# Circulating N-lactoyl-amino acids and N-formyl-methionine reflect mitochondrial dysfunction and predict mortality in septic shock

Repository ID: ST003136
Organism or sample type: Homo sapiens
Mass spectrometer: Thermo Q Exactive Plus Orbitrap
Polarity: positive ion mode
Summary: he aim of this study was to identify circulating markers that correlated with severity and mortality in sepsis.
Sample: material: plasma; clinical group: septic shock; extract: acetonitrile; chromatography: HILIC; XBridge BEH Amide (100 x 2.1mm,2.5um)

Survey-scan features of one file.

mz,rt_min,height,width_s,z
770.566,1.54,6.6e5,8,1
84.060,1.54,6.6e5,7,-
82.052,1.54,5.7e5,7,-
111.117,1.54,4.8e5,7,-
724.527,1.54,3.1e5,7,-
98.047,1.54,3.0e5,6,-
111.043,1.54,2.7e5,8,-
81.045,1.54,2.5e5,13,-
90.289,1.54,1.6e5,7,-
140.011,1.54,1.6e5,9,-
213.098,1.54,1.4e5,5,-
81.393,1.56,1.4e6,5,-
394.222,1.56,4.7e5,7,-
716.558,1.56,4.0e5,8,1
87.622,1.56,3.6e5,5,-
189.639,1.56,3.1e5,8,-
189.890,1.56,1.4e5,6,-
137.071,1.58,1.4e6,9,1
768.553,1.58,1.3e6,8,1
431.315,1.58,8.6e5,7,-
246.152,1.58,8.4e5,6,-
81.505,1.58,8.0e5,6,-
135.101,1.58,7.0e5,7,-
84.731,1.58,5.9e5,8,-
740.522,1.58,5.9e5,7,1
752.558,1.58,2.7e5,7,-
800.613,1.58,2.3e5,9,-
170.056,1.58,2.0e5,10,-
251.059,1.58,1.4e5,7,-
81.616,1.58,1.4e5,5,-
126.091,1.58,1.3e5,5,-
87.396,1.58,1.1e5,6,-
704.523,1.60,1.2e6,6,1
746.605,1.60,1.1e6,8,1
716.522,1.60,1.0e6,6,1
718.537,1.60,9.0e5,6,1
125.000,1.60,8.7e5,6,-
774.598,1.60,8.2e5,9,1
718.573,1.60,6.5e5,8,1
279.232,1.60,6.1e5,6,-
742.537,1.60,6.0e5,6,1
315.253,1.60,5.1e5,6,-
772.619,1.60,4.8e5,9,1
517.243,1.60,4.5e5,6,-
169.133,1.60,4.4e5,7,-
87.397,1.60,3.3e5,7,-
678.506,1.60,3.0e5,5,-
421.219,1.60,2.9e5,5,-
720.587,1.60,2.6e5,6,-
196.144,1.60,2.5e5,6,-
196.085,1.60,2.3e5,5,-
190.143,1.60,2.2e5,6,-
130.065,1.60,2.2e5,10,-
87.734,1.60,2.0e5,9,-
81.617,1.60,2.0e5,6,-
90.091,1.60,1.8e5,21,-
372.202,1.60,1.7e5,5,-
143.107,1.60,1.6e5,9,-
728.522,1.60,1.6e5,5,-
92.037,1.60,1.1e5,110,-
149.023,1.62,1.4e6,7,-
428.374,1.62,1.1e6,5,1
393.122,1.62,1.0e6,5,-
313.237,1.62,8.7e5,7,-
647.235,1.62,6.6e5,5,-
300.290,1.62,6.3e5,5,-
445.188,1.62,6.0e5,5,1
615.244,1.62,6.0e5,5,1
470.384,1.62,5.7e5,3,-
776.580,1.62,5.3e5,5,1
774.563,1.62,4.8e5,6,-
550.340,1.62,4.0e5,5,-
456.368,1.62,3.7e5,5,-
86.096,1.62,3.6e5,13,-
256.300,1.62,3.5e5,3,-
385.185,1.62,3.4e5,5,-
291.080,1.62,3.4e5,5,-
631.239,1.62,3.2e5,5,-
454.389,1.62,3.2e5,5,-
232.136,1.62,3.2e5,5,-
816.621,1.62,2.9e5,7,1
255.159,1.62,2.8e5,5,-
332.279,1.62,2.8e5,5,-
581.292,1.62,2.6e5,5,-
647.269,1.62,2.4e5,5,-
431.205,1.62,2.3e5,3,-
432.159,1.62,2.2e5,7,-
300.076,1.62,2.0e5,5,-
282.279,1.62,2.0e5,5,-
453.186,1.62,1.9e5,5,-
727.574,1.62,1.8e5,5,-
212.164,1.62,1.7e5,5,-
237.149,1.62,1.6e5,6,-
329.232,1.62,1.5e5,7,-
887.564,1.62,1.5e5,5,-
218.121,1.62,1.4e5,5,-
277.144,1.62,1.0e5,5,-
811.666,1.64,1.3e6,6,1
729.590,1.64,1.2e6,5,1
161.132,1.64,9.1e5,9,-
731.605,1.64,6.3e5,6,-
904.589,1.64,6.2e5,5,1
813.681,1.64,6.1e5,7,1
151.099,1.64,5.4e5,7,-
689.558,1.64,5.3e5,5,-
785.648,1.64,5.1e5,5,1
279.159,1.64,4.9e5,6,-
627.534,1.64,4.7e5,6,-
673.527,1.64,4.5e5,5,-
430.243,1.64,4.0e5,5,-
415.196,1.64,3.9e5,5,-
809.650,1.64,3.8e5,5,-
78.173,1.64,3.7e5,5,-
201.160,1.64,3.3e5,5,-
422.326,1.64,3.1e5,5,-
428.279,1.64,3.0e5,6,-
513.299,1.64,2.6e5,5,-
757.621,1.64,2.4e5,9,-
345.206,1.64,2.3e5,5,-
515.315,1.64,2.1e5,6,-
647.511,1.64,1.9e5,5,-
155.118,1.64,1.6e5,7,-
78.285,1.64,1.6e5,5,-
408.311,1.64,1.2e5,8,-
507.259,1.64,1.2e5,15,-
349.164,1.64,1.1e5,16,-
167.107,1.64,1.1e5,9,-
443.145,1.64,1.1e5,8,-
184.060,1.66,1.4e6,13,-
80.049,1.66,1.1e6,12,-
372.311,1.66,1.1e6,5,1
521.238,1.66,9.9e5,7,-
524.285,1.66,9.5e5,5,1
489.248,1.66,4.7e5,5,-
823.266,1.66,3.7e5,7,1
575.372,1.66,3.6e5,6,-
156.102,1.66,3.3e5,11,-
239.164,1.66,3.2e5,6,-
818.637,1.66,2.7e5,7,-
330.246,1.66,2.6e5,6,-
538.264,1.66,2.3e5,6,-
499.320,1.66,2.1e5,4,-
394.295,1.66,2.0e5,5,-
496.272,1.66,1.6e5,7,-
96.081,1.66,1.2e5,5,-
370.295,1.68,1.3e6,6,1
583.254,1.68,1.2e6,8,1
570.355,1.68,2.8e5,6,-
249.097,1.68,2.1e5,12,-
382.295,1.68,1.9e5,6,-
268.100,1.68,1.4e5,5,-
166.050,1.68,1.3e5,12,-
331.248,1.68,1.2e5,10,-
312.126,1.68,1.1e5,5,-
568.339,1.70,1.2e6,7,1
358.295,1.70,6.8e5,7,-
207.138,1.70,2.3e5,8,-
503.227,1.70,2.2e5,7,-
128.107,1.70,1.9e5,21,-
335.196,1.70,1.8e5,5,-
392.279,1.70,1.5e5,6,-
201.044,1.70,1.4e5,11,-
323.154,1.70,8.3e4,9,-
344.279,1.72,1.5e6,6,1
368.279,1.72,1.1e6,5,1
546.355,1.72,6.8e5,6,1
365.159,1.72,5.5e5,6,1
331.205,1.72,4.7e5,6,-
689.234,1.72,4.7e5,7,1
118.065,1.72,4.2e5,8,-
356.279,1.72,4.2e5,5,-
510.355,1.72,3.1e5,3,-
542.323,1.72,2.8e5,5,-
438.297,1.72,2.7e5,3,-
816.298,1.72,2.4e5,3,-
398.181,1.72,1.4e5,6,-
359.135,1.74,1.3e6,6,1
132.044,1.74,1.2e6,7,1
526.292,1.74,8.2e5,6,1
302.215,1.74,7.5e5,5,-
302.117,1.74,6.3e5,6,-
876.297,1.74,4.2e5,5,1
508.376,1.74,3.9e5,5,-
274.118,1.74,3.2e5,6,-
490.175,1.74,3.2e5,5,-
563.228,1.74,2.5e5,18,-
366.264,1.74,2.1e5,5,-
442.353,1.74,2.1e5,5,-
133.797,1.74,2.0e5,5,-
104.107,1.74,1.6e5,8,-
872.768,1.74,1.5e5,26,-
508.340,1.74,1.4e5,5,-
701.222,1.74,1.4e5,6,-
142.032,1.74,1.1e5,7,-
129.540,1.74,1.1e5,6,-
579.223,1.74,1.0e5,35,-
145.086,1.74,9.4e4,5,-
494.324,1.76,1.5e6,6,1
480.308,1.76,1.3e6,6,1
482.324,1.76,1.0e6,6,1
502.292,1.76,9.2e5,6,1
482.360,1.76,3.5e5,6,-
416.316,1.76,2.9e5,6,-
101.072,1.76,1.5e5,5,-
122.060,1.78,1.7e5,7,-
330.264,1.78,1.7e5,7,-
213.159,1.78,1.5e5,6,-
478.292,1.80,9.1e5,7,1
185.064,1.80,1.6e5,11,-
699.237,1.80,1.4e5,11,-
896.769,1.80,1.3e5,18,1
900.798,1.80,1.2e5,34,1
112.050,1.80,1.0e5,12,-
166.032,1.80,8.7e4,6,-
786.655,1.80,8.4e4,24,-
473.221,1.81,4.5e5,6,-
454.292,1.81,4.1e5,6,1
427.361,1.81,2.6e5,6,-
192.105,1.81,2.6e5,12,-
468.308,1.81,1.9e5,8,-
898.783,1.81,1.6e5,22,1
97.040,1.81,1.3e5,22,-
146.060,1.81,1.3e5,18,-
218.092,1.81,1.2e5,14,-
154.086,1.81,1.2e5,12,-
430.243,1.81,1.1e5,9,-
154.043,1.81,9.3e4,9,-
905.594,1.81,8.0e4,7,-
400.342,1.83,6.4e5,7,1
100.086,1.83,4.0e5,9,-
673.527,1.83,1.0e5,7,-
466.290,1.83,9.5e4,5,-
482.293,1.85,1.2e6,9,-
141.102,1.85,6.5e5,11,-
187.144,1.85,4.2e5,11,-
398.326,1.85,2.8e5,7,-
82.065,1.85,2.2e5,11,-
230.084,1.85,1.6e5,11,-
198.033,1.85,1.1e5,13,-
563.199,1.85,9.8e4,6,-
86.060,1.87,1.1e6,10,-
617.238,1.87,9.7e5,11,1
192.159,1.87,8.5e5,13,1
521.238,1.87,5.0e5,9,1
339.201,1.87,3.7e5,15,-
524.285,1.87,3.7e5,8,-
361.183,1.87,3.3e5,12,-
372.310,1.87,2.8e5,7,-
698.235,1.87,2.8e5,14,-
246.068,1.87,2.6e5,13,-
257.186,1.87,2.2e5,8,-
149.071,1.87,2.1e5,12,-
144.102,1.87,1.4e5,14,-
817.302,1.87,1.3e5,21,-
396.311,1.87,8.9e4,7,-
519.338,1.87,8.6e4,7,-
158.117,1.89,1.1e6,12,1
213.098,1.89,1.0e6,13,1
225.999,1.89,4.3e5,22,-
123.080,1.89,1.9e5,12,-
185.103,1.89,1.9e5,15,-
224.037,1.89,1.7e5,20,-
227.059,1.89,1.7e5,12,-
267.052,1.89,1.5e5,9,-
397.160,1.89,1.2e5,14,-
84.691,1.89,1.1e5,6,-
429.205,1.89,1.1e5,7,-
371.298,1.89,9.8e4,5,-
654.233,1.89,7.9e4,14,-
316.121,1.91,1.5e6,19,1
129.066,1.91,8.2e5,10,-
781.358,1.91,3.1e5,9,1
140.082,1.91,2.5e5,12,-
388.189,1.91,1.9e5,14,-
375.178,1.91,1.2e5,14,-
378.091,1.91,1.2e5,19,-
138.091,1.91,9.2e4,8,-
126.012,1.93,9.8e5,13,-
724.221,1.93,6.3e5,13,1
87.055,1.93,6.2e5,10,-
876.297,1.93,4.3e5,22,-
178.089,1.93,3.5e5,12,-
640.218,1.93,3.5e5,10,1
190.064,1.93,3.2e5,12,-
753.327,1.93,2.3e5,14,1
265.193,1.93,2.1e5,20,-
84.284,1.93,1.4e5,7,-
236.164,1.93,1.4e5,16,-
398.078,1.93,1.2e5,35,-
348.101,1.93,1.2e5,19,-
236.128,1.93,9.8e4,15,-
875.787,1.93,8.5e4,20,1
114.066,1.93,8.4e4,21,-
158.060,1.95,1.2e5,12,-
453.209,1.95,1.2e5,14,-
242.150,1.97,8.2e5,7,-
72.081,1.97,2.8e5,83,-
133.101,1.97,2.0e5,13,-
409.183,1.97,1.5e5,15,-
692.249,1.97,1.2e5,12,-
195.123,1.99,1.4e6,13,1
175.086,1.99,9.9e5,13,1
256.175,1.99,9.8e5,13,1
327.201,1.99,9.8e5,15,1
225.069,1.99,8.5e5,14,1
223.053,1.99,4.7e5,19,-
371.227,1.99,3.3e5,15,1
305.157,1.99,2.5e5,15,-
133.086,1.99,1.4e5,13,-
244.058,1.99,1.2e5,47,-
415.254,1.99,1.2e5,14,-
89.059,1.99,1.2e5,8,-
181.097,1.99,9.5e4,10,-
707.227,1.99,9.0e4,8,-
321.130,1.99,8.8e4,13,-
349.132,2.01,2.9e5,9,-
265.129,2.01,1.8e5,8,-
437.235,2.01,1.6e5,16,-
261.131,2.01,1.4e5,13,-
302.182,2.01,9.8e4,9,-
272.131,2.01,9.6e4,26,-
188.037,2.01,9.4e4,17,-
177.112,2.01,9.1e4,8,-
144.079,2.03,7.5e5,13,1
160.108,2.03,5.9e5,9,-
677.270,2.03,5.4e5,12,1
181.037,2.03,4.8e5,12,-
660.244,2.03,4.3e5,10,1
393.209,2.03,2.7e5,16,-
180.102,2.03,1.3e5,13,-
246.185,2.03,1.2e5,17,-
223.084,2.03,9.9e4,10,-
96.044,2.03,9.7e4,16,-
132.102,2.03,9.6e4,26,-
70.029,2.03,9.3e4,17,-
558.124,2.03,8.9e4,10,-
243.055,2.05,1.3e6,45,-
307.137,2.05,1.2e6,9,1
285.155,2.05,5.4e5,8,-
564.358,2.05,4.8e5,19,1
126.066,2.05,4.6e5,33,-
349.183,2.05,3.7e5,15,-
682.226,2.05,3.3e5,12,1
182.129,2.05,2.8e5,13,-
122.060,2.05,2.4e5,31,-
443.133,2.05,1.8e5,9,-
608.385,2.05,1.7e5,22,-
283.049,2.05,1.6e5,21,-
244.191,2.05,1.6e5,20,-
874.784,2.05,1.3e5,35,-
111.055,2.05,1.2e5,61,-
478.312,2.05,1.1e5,14,-
303.170,2.05,1.1e5,20,-
90.912,2.05,1.0e5,16,-
354.192,2.05,8.2e4,10,-
118.086,2.07,1.4e6,13,1
151.096,2.07,2.8e5,12,-
79.021,2.07,2.7e5,10,-
323.042,2.07,1.6e5,22,-
186.125,2.07,1.3e5,13,-
339.016,2.07,1.2e5,13,-
264.215,2.07,1.1e5,15,-
301.053,2.09,5.1e5,14,-
207.110,2.09,4.0e5,13,-
243.181,2.09,3.3e5,13,-
188.139,2.09,1.3e5,12,-
904.588,2.09,1.1e5,13,-
819.377,2.09,9.4e4,22,-
639.244,2.09,9.4e4,21,-
345.206,2.09,9.4e4,20,-
481.262,2.09,9.3e4,13,-
251.175,2.09,8.3e4,17,-
464.181,2.09,8.1e4,21,-
115.041,2.09,8.0e4,7,-
143.077,2.11,1.1e6,15,-
125.107,2.11,6.6e5,12,-
477.310,2.11,4.6e5,19,-
168.065,2.11,1.7e5,19,-
127.095,2.11,1.6e5,9,-
677.205,2.11,1.4e5,22,-
299.196,2.11,1.2e5,28,-
303.218,2.11,9.3e4,22,-
627.535,2.11,8.9e4,8,-
652.410,2.11,8.7e4,13,-
212.118,2.12,1.1e6,17,1
173.128,2.12,7.8e5,13,1
320.124,2.12,3.8e5,29,-
430.065,2.12,1.1e5,20,-
224.164,2.12,9.7e4,21,-
518.202,2.14,2.0e5,20,-
877.300,2.14,2.0e5,22,-
75.055,2.14,1.7e5,15,-
226.180,2.14,1.5e5,21,-
760.217,2.14,1.5e5,26,-
188.103,2.14,1.4e5,14,-
105.070,2.14,1.3e5,35,-
556.126,2.16,6.6e5,35,1
143.078,2.16,3.4e5,8,-
98.060,2.16,1.8e5,20,-
202.144,2.16,1.2e5,17,-
